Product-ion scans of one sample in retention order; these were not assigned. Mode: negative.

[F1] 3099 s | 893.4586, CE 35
307.3579 | 57;
393.3315 | 47;
399.3179 | 64;
401.3159 | 36;
435.1765 | 60;
509.9178 | 68;
519.1857 | 36;
545.1440 | 117;
549.2864 | 46;
563.4176 | 95;
573.4005 | 64;
637.2960 | 47;
731.2955 | 96;
757.5212 | 56;
805.5139 | 61;
806.8873 | 53;
831.5379 | 85;
847.2898 | 36;
849.3889 | 785;
872.5146 | 209;
873.5507 | 1000;
875.3791 | 197

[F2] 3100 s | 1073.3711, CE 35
453.3922 | 361;
614.9624 | 222;
714.6384 | 303;
733.2731 | 1000;
787.0493 | 135;
1029.7614 | 192;
1031.2911 | 238;
1042.4114 | 192;
1056.6382 | 430

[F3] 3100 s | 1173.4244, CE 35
635.2124 | 1000;
747.0692 | 204;
783.4446 | 764

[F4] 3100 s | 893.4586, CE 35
413.1830 | 69;
430.1932 | 95;
470.4268 | 62;
545.2617 | 245;
546.2935 | 200;
547.7524 | 65;
564.5525 | 63;
603.2961 | 153;
606.3032 | 95;
625.7235 | 60;
757.4759 | 1000;
762.4807 | 118;
763.7551 | 98;
804.3393 | 57;
806.2821 | 54;
816.5041 | 66;
832.7162 | 42;
850.1954 | 80;
858.4546 | 121;
873.6236 | 59;
874.5190 | 400;
876.4657 | 74

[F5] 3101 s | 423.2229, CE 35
161.0088 | 100;
233.1702 | 23;
291.1764 | 1000

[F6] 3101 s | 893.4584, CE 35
430.2761 | 190;
469.4385 | 170;
520.1973 | 97;
526.3358 | 105;
543.3088 | 186;
562.5731 | 91;
564.4404 | 103;
638.5604 | 281;
650.0836 | 166;
732.4842 | 196;
757.2958 | 860;
762.4933 | 238;
774.7222 | 97;
794.7172 | 109;
796.3821 | 156;
808.4506 | 160;
830.7644 | 337;
850.3748 | 1000;
858.1850 | 168;
873.3942 | 212;
874.6597 | 421;
876.1025 | 155

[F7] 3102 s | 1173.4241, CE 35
804.4565 | 201;
916.5648 | 270;
941.5165 | 228;
1076.7570 | 228;
1094.5712 | 948;
1130.5745 | 234;
1141.1636 | 433;
1142.6309 | 389;
1156.6597 | 1000

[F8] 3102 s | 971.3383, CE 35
357.3677 | 318;
401.1731 | 271;
489.4872 | 253;
539.2441 | 188;
547.1151 | 1000;
569.2794 | 267;
582.3240 | 424;
599.3182 | 593;
600.4554 | 490;
623.3893 | 231;
670.6807 | 187;
733.5836 | 242;
743.0192 | 552;
786.1221 | 233;
827.5558 | 308;
829.5300 | 205;
835.6110 | 289;
869.2714 | 393;
891.2595 | 241;
927.2631 | 667;
941.5761 | 257;
953.4117 | 542

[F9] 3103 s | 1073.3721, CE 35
376.9520 | 334;
561.2051 | 441;
563.4418 | 155;
564.1455 | 183;
616.2509 | 391;
631.1531 | 1000;
687.6846 | 472;
798.4329 | 489;
911.8356 | 208;
1038.5698 | 480

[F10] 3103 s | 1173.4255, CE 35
535.1592 | 350;
657.0100 | 370;
859.4485 | 271;
919.7644 | 392;
941.9301 | 176;
1044.4330 | 242;
1085.8206 | 1000;
1092.5693 | 287;
1140.4854 | 719

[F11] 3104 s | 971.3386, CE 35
399.1764 | 186;
400.3848 | 304;
417.1082 | 498;
471.3011 | 183;
525.1721 | 226;
529.1785 | 259;
546.1976 | 541;
547.2220 | 316;
570.1821 | 303;
581.7183 | 435;
600.4930 | 512;
625.6822 | 242;
653.3642 | 410;
688.4598 | 197;
795.7198 | 486;
838.5599 | 315;
877.5625 | 341;
912.0228 | 208;
926.5941 | 487;
927.3909 | 623;
935.5336 | 176;
953.5200 | 1000

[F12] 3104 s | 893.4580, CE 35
291.2846 | 41;
300.9719 | 56;
471.2988 | 76;
530.3977 | 54;
532.3831 | 60;
619.6445 | 39;
625.6198 | 91;
639.6058 | 54;
664.6550 | 69;
721.3770 | 48;
757.3444 | 1000;
758.3930 | 81;
759.2602 | 42;
762.9269 | 41;
763.5728 | 108;
764.6600 | 40;
777.5468 | 40;
791.6254 | 42;
807.6870 | 50;
851.2238 | 191;
874.6717 | 41;
877.1246 | 43

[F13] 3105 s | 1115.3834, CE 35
340.2209 | 229;
546.4694 | 1000;
551.5806 | 511;
731.4999 | 94;
744.7356 | 144;
843.4369 | 929;
933.4337 | 50;
951.6277 | 83;
953.6223 | 196;
1085.2670 | 137;
1097.7045 | 251

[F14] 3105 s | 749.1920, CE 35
335.9794 | 20;
574.3537 | 33;
587.2734 | 59;
605.6373 | 58;
629.3732 | 52;
630.6415 | 22;
647.2720 | 27;
648.2954 | 27;
661.3362 | 45;
662.3376 | 224;
669.2838 | 35;
672.2942 | 28;
688.4246 | 40;
690.0770 | 33;
704.0381 | 76;
705.3079 | 256;
706.2023 | 1000;
707.2635 | 92;
719.3126 | 32;
731.4053 | 41;
732.2706 | 73;
733.8458 | 26

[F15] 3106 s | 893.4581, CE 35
410.9498 | 30;
471.3210 | 56;
521.0624 | 30;
531.1513 | 51;
545.4357 | 99;
557.5378 | 45;
562.8646 | 40;
639.4080 | 34;
658.9773 | 38;
714.9650 | 46;
719.4466 | 48;
732.6442 | 35;
757.3564 | 1000;
763.4473 | 245;
764.4012 | 95;
765.1678 | 56;
771.2820 | 44;
805.5276 | 81;
808.8686 | 31;
851.3876 | 330;
875.5078 | 64;
877.3190 | 123

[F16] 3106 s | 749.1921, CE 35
418.1196 | 34;
451.6693 | 24;
523.4116 | 33;
524.2368 | 25;
526.5445 | 52;
563.4587 | 34;
573.0938 | 27;
614.3385 | 43;
629.4186 | 35;
630.6264 | 23;
659.0127 | 28;
660.6371 | 23;
661.5696 | 25;
662.4655 | 211;
688.5721 | 63;
701.8109 | 27;
706.2094 | 1000;
707.2956 | 53;
715.2122 | 30;
719.4083 | 69;
731.2877 | 118;
732.5267 | 77

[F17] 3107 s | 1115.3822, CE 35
537.6502 | 729;
545.5688 | 156;
547.2811 | 509;
581.7003 | 382;
761.5496 | 314;
873.3275 | 437;
939.4215 | 639;
977.4004 | 193;
1025.7899 | 121;
1028.7124 | 448;
1055.7051 | 138;
1061.6995 | 113;
1071.4684 | 179;
1097.5190 | 1000

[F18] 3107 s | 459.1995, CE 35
423.3311 | 1000

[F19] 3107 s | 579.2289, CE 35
285.2470 | 31;
403.3177 | 29;
430.1069 | 26;
447.4813 | 25;
519.5308 | 52;
535.4080 | 1000

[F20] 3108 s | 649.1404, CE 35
306.3333 | 39;
313.3031 | 93;
328.2297 | 30;
354.8885 | 86;
358.1833 | 84;
437.3073 | 40;
471.7877 | 87;
473.2947 | 238;
475.4188 | 220;
487.1375 | 44;
571.2216 | 35;
587.0846 | 66;
588.2299 | 521;
589.2681 | 739;
605.3754 | 1000;
606.7444 | 201;
607.5286 | 28;
613.3875 | 165;
620.3994 | 65;
626.5226 | 74;
630.3719 | 279;
631.3611 | 116

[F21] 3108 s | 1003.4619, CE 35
395.1306 | 31;
573.4733 | 37;
587.4568 | 22;
604.6378 | 25;
705.7022 | 24;
827.5385 | 1000;
841.5193 | 56;
852.5441 | 23;
909.5504 | 32;
937.7986 | 23;
941.6759 | 42;
947.8618 | 21;
959.3884 | 194;
985.5996 | 131

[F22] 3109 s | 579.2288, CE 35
403.2161 | 23;
447.3126 | 24;
533.1252 | 28;
535.3719 | 1000;
561.3165 | 41

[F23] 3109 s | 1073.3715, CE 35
539.3405 | 878;
691.8011 | 235;
707.2803 | 240;
827.6450 | 169;
899.5300 | 1000;
938.4327 | 318;
987.7510 | 204;
1001.5333 | 269;
1026.7778 | 445;
1029.2585 | 123;
1031.1134 | 701;
1031.7473 | 86;
1032.6626 | 451;
1039.1447 | 511;
1043.8118 | 243;
1055.7491 | 854;
1057.3236 | 887

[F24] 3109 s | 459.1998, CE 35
423.3522 | 1000

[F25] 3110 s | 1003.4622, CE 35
295.1563 | 32;
332.3205 | 45;
528.1179 | 22;
604.4540 | 39;
605.4041 | 65;
628.2244 | 37;
725.0230 | 35;
761.7712 | 25;
797.2753 | 25;
809.7393 | 26;
823.1483 | 46;
827.5033 | 1000;
828.2030 | 30;
841.6093 | 97;
941.5615 | 48;
942.5533 | 28;
955.3619 | 52;
958.9105 | 156;
959.5502 | 649;
967.2810 | 52;
984.7054 | 56;
985.5782 | 79

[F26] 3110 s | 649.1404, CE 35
302.1654 | 36;
313.1681 | 148;
355.0959 | 45;
429.4643 | 56;
487.4841 | 203;
488.7191 | 89;
523.3376 | 39;
547.1418 | 94;
559.3484 | 36;
563.5616 | 155;
568.1463 | 60;
587.1160 | 51;
588.5753 | 141;
589.3591 | 1000;
598.2669 | 71;
605.1970 | 486;
606.3525 | 36;
607.2396 | 275;
613.0417 | 68;
615.3776 | 43;
630.3812 | 250;
631.5535 | 94

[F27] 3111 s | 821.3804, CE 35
423.1736 | 432;
431.0098 | 60;
509.1852 | 106;
563.1078 | 61;
583.4151 | 70;
613.3882 | 59;
641.2559 | 55;
645.5612 | 73;
659.2233 | 50;
677.3228 | 57;
699.4340 | 197;
701.4874 | 82;
702.3250 | 61;
735.0594 | 81;
745.4406 | 143;
757.4918 | 126;
758.4968 | 56;
776.2238 | 392;
777.2925 | 1000;
788.3971 | 95;
789.4377 | 188;
803.2590 | 295

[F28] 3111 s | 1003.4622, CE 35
389.1027 | 62;
521.7838 | 68;
541.5280 | 113;
606.4055 | 154;
677.5866 | 74;
779.5839 | 99;
780.5013 | 63;
804.4369 | 145;
827.6318 | 1000;
828.6111 | 839;
841.6035 | 116;
842.4647 | 71;
875.3396 | 79;
881.2267 | 126;
886.5199 | 117;
941.4204 | 68;
942.7546 | 273;
956.7626 | 100;
959.4889 | 97;
960.4072 | 881;
985.3329 | 161;
986.3098 | 398

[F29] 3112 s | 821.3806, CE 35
353.1849 | 177;
423.3038 | 614;
599.4633 | 88;
627.3860 | 79;
657.6113 | 172;
673.4410 | 77;
685.3793 | 83;
689.2294 | 104;
699.2666 | 123;
702.1224 | 93;
729.2344 | 121;
735.1522 | 78;
744.3787 | 85;
745.4388 | 85;
771.2204 | 82;
776.5170 | 155;
777.4233 | 1000;
788.2196 | 90;
789.4944 | 182;
791.5007 | 120;
802.9362 | 322;
803.7072 | 178

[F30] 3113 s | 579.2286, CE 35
267.8961 | 304;
269.0913 | 366;
399.2204 | 381;
400.2283 | 200;
417.3373 | 492;
465.1634 | 214;
507.2897 | 146;
520.1840 | 149;
520.9364 | 172;
531.1237 | 128;
535.5106 | 144;
536.4355 | 1000;
544.2758 | 177;
545.2695 | 169;
555.3554 | 233;
556.4753 | 161;
557.2173 | 135;
559.4493 | 115;
562.1530 | 669;
562.7546 | 142;
569.2155 | 129;
573.3342 | 491

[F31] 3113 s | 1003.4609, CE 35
543.6672 | 53;
546.7024 | 104;
580.1241 | 172;
606.3888 | 147;
616.1281 | 83;
641.6071 | 96;
647.6319 | 89;
779.5809 | 720;
780.5140 | 175;
825.1400 | 82;
827.4755 | 888;
828.5935 | 1000;
841.7190 | 67;
842.5948 | 133;
883.0973 | 179;
884.1257 | 106;
914.2754 | 181;
940.9481 | 52;
942.6058 | 120;
960.3641 | 601;
985.6523 | 109;
986.5454 | 395

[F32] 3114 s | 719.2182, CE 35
269.0822 | 332;
449.3361 | 54;
545.2278 | 1000;
563.2161 | 361;
599.3002 | 23

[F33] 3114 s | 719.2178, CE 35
269.1454 | 316;
449.3349 | 67;
545.2684 | 1000;
563.2432 | 370;
701.3718 | 21

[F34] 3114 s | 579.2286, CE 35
269.1566 | 67;
270.1172 | 34;
376.2509 | 36;
394.9919 | 50;
399.1255 | 77;
415.2088 | 26;
417.1869 | 44;
520.2576 | 22;
528.2164 | 21;
529.3497 | 91;
530.0909 | 20;
536.3847 | 1000;
542.4481 | 22;
555.2659 | 177;
559.5137 | 88;
562.4518 | 160;
573.2806 | 228

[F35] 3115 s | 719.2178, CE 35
269.0957 | 391;
270.1118 | 63;
449.3257 | 83;
545.2187 | 1000;
546.2375 | 355;
563.2375 | 402;
564.2376 | 148

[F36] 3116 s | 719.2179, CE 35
269.0841 | 416;
270.2002 | 55;
449.2863 | 81;
545.2193 | 1000;
546.2203 | 372;
563.2708 | 363;
564.3191 | 118;
599.2824 | 26

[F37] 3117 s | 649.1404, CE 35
298.2898 | 52;
313.1252 | 609;
314.1826 | 398;
472.6901 | 65;
473.3523 | 1000;
474.4199 | 192;
507.9583 | 58;
517.0005 | 46;
518.2818 | 93;
563.2772 | 78;
564.2720 | 94;
587.2698 | 140;
589.2044 | 229;
590.3610 | 100;
603.3107 | 98;
604.5608 | 57;
607.2038 | 113;
608.2570 | 145;
613.5137 | 64;
617.5040 | 60;
631.3668 | 345;
632.5644 | 93

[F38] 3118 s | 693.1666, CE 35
260.0792 | 96;
277.0059 | 133;
319.3001 | 144;
477.4336 | 180;
511.3595 | 68;
514.3246 | 339;
517.5229 | 1000;
563.7367 | 124;
603.4105 | 81;
607.5768 | 86;
616.2836 | 70;
618.5491 | 108;
630.3154 | 83;
631.5735 | 171;
632.4927 | 83;
633.5761 | 124;
641.9284 | 190;
649.3893 | 494;
660.3991 | 259;
673.6932 | 194;
674.5105 | 341;
675.4064 | 721

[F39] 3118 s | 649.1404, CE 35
297.2849 | 76;
298.1803 | 85;
299.0766 | 132;
313.1373 | 1000;
314.2250 | 693;
355.1122 | 193;
356.1589 | 70;
455.5061 | 57;
473.3365 | 646;
474.3717 | 198;
563.2366 | 51;
564.3663 | 45;
589.3792 | 145;
590.2942 | 104;
603.3642 | 120;
604.2281 | 51;
605.5250 | 133;
606.2230 | 114;
607.2112 | 167;
608.3029 | 194;
631.3002 | 322;
632.5024 | 150

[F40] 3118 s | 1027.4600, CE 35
295.2074 | 146;
310.8088 | 43;
513.4440 | 81;
527.3535 | 54;
545.2352 | 1000;
563.4036 | 250;
593.1545 | 92;
603.2983 | 365;
604.3170 | 64;
665.3474 | 164;
701.4367 | 228;
711.5703 | 127;
719.2499 | 701;
720.0801 | 130;
736.7737 | 226;
743.4460 | 33;
850.0336 | 261;
863.2970 | 225;
906.9032 | 72;
941.9698 | 75;
983.3586 | 840;
1009.4993 | 423

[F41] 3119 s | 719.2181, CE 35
269.0934 | 286;
270.1068 | 204;
271.2029 | 27;
449.3213 | 34;
450.2430 | 54;
545.2457 | 302;
546.2412 | 1000;
547.2602 | 233;
563.3049 | 116;
564.2718 | 319;
565.2825 | 95;
600.3231 | 23

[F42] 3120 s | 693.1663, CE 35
260.2622 | 39;
335.2656 | 54;
355.2030 | 100;
432.1949 | 36;
510.1126 | 69;
513.5767 | 88;
517.3086 | 1000;
523.5552 | 59;
561.3791 | 51;
597.1990 | 55;
599.4490 | 56;
601.9107 | 90;
631.5012 | 155;
632.2451 | 57;
633.6794 | 103;
648.2982 | 50;
649.2864 | 79;
657.4832 | 51;
660.3767 | 49;
663.4948 | 40;
674.2176 | 103;
675.3018 | 341

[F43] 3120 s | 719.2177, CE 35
269.0573 | 318;
270.1126 | 230;
271.1630 | 23;
449.3184 | 57;
450.3749 | 57;
545.2835 | 401;
546.2537 | 1000;
547.2491 | 268;
563.2776 | 140;
564.2760 | 384;
565.3209 | 110;
600.1829 | 24;
702.3056 | 20

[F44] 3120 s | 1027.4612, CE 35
545.1714 | 233;
563.3641 | 501;
603.2912 | 1000;
640.5419 | 207;
701.3831 | 325;
719.3680 | 897;
739.3329 | 152;
743.2306 | 179;
831.5190 | 108;
863.4745 | 83;
903.9708 | 171;
941.5149 | 414;
965.5970 | 463;
979.2666 | 245;
982.4005 | 295;
983.3591 | 769

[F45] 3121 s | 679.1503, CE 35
395.1624 | 117;
401.2663 | 124;
403.3281 | 134;
421.2703 | 128;
485.4622 | 150;
501.4097 | 371;
503.3884 | 1000;
505.5760 | 202;
535.5181 | 150;
557.2816 | 173;
563.8117 | 190;
577.4241 | 160;
591.5064 | 214;
616.2748 | 155;
617.2678 | 112;
618.2421 | 157;
619.4888 | 192;
634.9032 | 345;
635.6115 | 249;
646.5729 | 459;
660.6539 | 747;
661.5048 | 970

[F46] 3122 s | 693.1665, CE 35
284.0536 | 61;
355.2672 | 86;
399.2288 | 147;
457.2068 | 58;
499.4611 | 63;
517.3859 | 1000;
518.3999 | 470;
566.2483 | 61;
605.0695 | 59;
614.9225 | 130;
617.4138 | 106;
621.0627 | 83;
631.4523 | 101;
633.2707 | 284;
639.5279 | 109;
643.4878 | 88;
649.4526 | 261;
651.4693 | 72;
657.3253 | 261;
661.2284 | 342;
675.3896 | 916;
676.4177 | 225

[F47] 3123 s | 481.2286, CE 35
173.0491 | 129;
174.8489 | 29;
197.0835 | 60;
215.1494 | 20;
238.9829 | 42;
257.1677 | 111;
305.3575 | 96;
317.2125 | 83;
363.2833 | 27;
401.3162 | 26;
421.2743 | 77;
435.4153 | 108;
437.1972 | 1000;
463.2702 | 94

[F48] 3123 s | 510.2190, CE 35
179.0657 | 28;
281.2299 | 37;
347.2583 | 1000;
348.3552 | 634;
377.2565 | 44;
389.2171 | 124;
390.3680 | 117;
404.2495 | 26;
422.3199 | 30;
448.2921 | 35;
466.4204 | 110;
491.4433 | 41;
492.3096 | 58

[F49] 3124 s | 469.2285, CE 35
423.2685 | 1000

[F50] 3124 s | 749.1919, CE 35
299.1859 | 74;
361.1698 | 53;
525.4117 | 114;
537.2849 | 151;
540.0985 | 55;
545.2669 | 47;
546.2530 | 54;
555.1714 | 88;
571.3588 | 37;
604.4019 | 42;
615.9869 | 50;
629.2810 | 73;
661.3109 | 276;
663.3807 | 41;
687.4006 | 125;
689.1394 | 80;
703.0447 | 201;
704.5508 | 376;
705.3434 | 1000;
707.3431 | 44;
717.2652 | 47;
731.3878 | 101

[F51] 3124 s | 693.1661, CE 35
339.1652 | 39;
481.2161 | 34;
515.4373 | 40;
517.3333 | 1000;
518.4460 | 347;
531.3236 | 57;
562.3621 | 44;
616.1817 | 47;
617.6544 | 78;
631.3571 | 98;
633.0203 | 156;
634.1389 | 88;
639.4382 | 40;
643.4209 | 41;
644.4619 | 75;
649.4590 | 111;
657.3343 | 39;
661.2908 | 163;
665.2241 | 56;
672.7438 | 37;
675.5563 | 656;
676.5566 | 215

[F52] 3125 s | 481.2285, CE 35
173.0352 | 126;
174.8492 | 32;
197.0993 | 60;
215.1414 | 46;
227.0356 | 24;
239.1229 | 28;
257.1484 | 75;
305.3199 | 100;
317.2287 | 53;
363.3328 | 38;
419.1902 | 23;
421.2544 | 69;
435.2673 | 73;
437.1679 | 1000;
463.1964 | 140

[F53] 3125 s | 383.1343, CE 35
164.0501 | 281;
179.0308 | 1000

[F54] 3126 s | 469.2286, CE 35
423.3148 | 1000

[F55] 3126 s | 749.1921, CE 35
299.2730 | 41;
361.2095 | 30;
525.3915 | 85;
537.4075 | 76;
555.3541 | 86;
587.4210 | 28;
594.6746 | 38;
606.2681 | 22;
617.2476 | 43;
661.2628 | 167;
687.3551 | 47;
689.4193 | 46;
703.1506 | 105;
705.2522 | 1000;
707.5126 | 48;
731.4246 | 68

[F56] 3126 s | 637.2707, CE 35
461.4166 | 23;
493.3961 | 1000;
535.3038 | 515;
575.4593 | 86;
593.2993 | 21

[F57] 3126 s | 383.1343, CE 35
163.9826 | 257;
179.0531 | 1000

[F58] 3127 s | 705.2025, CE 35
335.0406 | 23;
409.2078 | 23;
457.0853 | 25;
513.4080 | 26;
545.3029 | 24;
546.2613 | 21;
564.5601 | 38;
587.1843 | 308;
604.9005 | 32;
605.5262 | 25;
608.0357 | 24;
614.4926 | 26;
617.4996 | 33;
619.0814 | 161;
645.3358 | 94;
647.4833 | 38;
661.3143 | 1000;
663.3214 | 76;
669.3367 | 23;
682.5776 | 30;
686.5163 | 87;
687.2719 | 443

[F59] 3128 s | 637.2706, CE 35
493.3125 | 1000;
535.3222 | 564;
575.3698 | 93

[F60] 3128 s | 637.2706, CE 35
493.3391 | 1000;
494.3220 | 793;
535.3524 | 508;
536.4203 | 474;
575.4374 | 103;
576.3893 | 109

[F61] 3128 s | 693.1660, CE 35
325.1573 | 27;
493.1735 | 44;
517.8446 | 98;
518.5474 | 260;
519.4890 | 1000;
533.4423 | 26;
550.2510 | 33;
557.2338 | 34;
564.9180 | 63;
577.5698 | 62;
593.4534 | 67;
595.3575 | 112;
601.4979 | 38;
633.2087 | 117;
634.0986 | 36;
635.5406 | 66;
650.2945 | 56;
651.3076 | 62;
659.0573 | 26;
663.3255 | 44;
676.3141 | 255;
677.3549 | 361

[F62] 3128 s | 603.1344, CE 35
201.1815 | 70;
265.2930 | 68;
269.1983 | 76;
329.1842 | 211;
366.3183 | 57;
399.2771 | 57;
427.2556 | 1000;
454.6599 | 119;
463.3273 | 70;
471.3104 | 58;
496.2040 | 78;
497.1790 | 135;
500.5547 | 75;
514.6047 | 60;
518.2072 | 74;
557.2546 | 107;
558.4390 | 240;
559.2844 | 179;
566.9142 | 65;
573.5170 | 68;
584.4526 | 540;
585.2764 | 281

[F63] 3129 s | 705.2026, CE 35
433.0058 | 24;
457.3112 | 42;
482.2455 | 29;
511.2857 | 54;
529.2661 | 20;
540.3509 | 26;
577.3558 | 21;
587.2665 | 225;
601.3782 | 22;
605.1566 | 81;
617.1913 | 48;
619.3654 | 42;
643.6964 | 23;
644.6685 | 34;
645.4908 | 89;
655.7463 | 62;
661.2592 | 1000;
663.2824 | 38;
672.8482 | 64;
673.4879 | 47;
686.4142 | 41;
687.2330 | 360

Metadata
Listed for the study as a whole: Petroselinum crispum, blank sample
MS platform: LTQ-FT (Thermo Fisher Scientific)
Sample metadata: tissue: shoot; organism: Petroselinum crispum; cultivar: Paramount
Project: LC-MS analysis of parsley
Accession: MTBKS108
